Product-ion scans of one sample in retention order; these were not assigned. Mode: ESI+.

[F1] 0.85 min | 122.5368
strong (>30%): 100.0243 118.0348
medium (5-30%): 82.0139

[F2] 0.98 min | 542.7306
strong (>30%): 122.9245 206.8859
medium (5-30%): 290.8467

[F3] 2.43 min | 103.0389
strong (>30%): 85.0285 103.0390
medium (5-30%): 75.0443 86.0965
weak (<5%): 86.0316

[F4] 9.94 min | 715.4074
strong (>30%): 245.0472 267.0677 285.0781 367.1572 385.1675
medium (5-30%): 229.0521 257.0829 349.1467 553.2968
weak (<5%): 90.9479 201.0364 271.0631 275.0592 308.0952

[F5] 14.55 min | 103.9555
strong (>30%): 72.8135 73.5444 86.0967 87.0443 99.7242

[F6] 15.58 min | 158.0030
strong (>30%): 97.0076 106.9919 125.0025
medium (5-30%): 78.9972 112.1120
weak (<5%): 86.0964 112.0757 148.0186

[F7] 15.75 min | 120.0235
strong (>30%): 97.0076 120.0236
medium (5-30%): 78.9972 102.0129 102.0913
weak (<5%): 78.9306 96.9411 103.0542

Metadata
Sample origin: Solanum lycopersicum
Mass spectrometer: Q Exactive
Time: 2 days post planting
Method: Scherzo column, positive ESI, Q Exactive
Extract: methanol-water (1:1)
Material: Seedling
Project: Tomato Endophyte Positive Mode
Keywords: Tomato, Endophyte
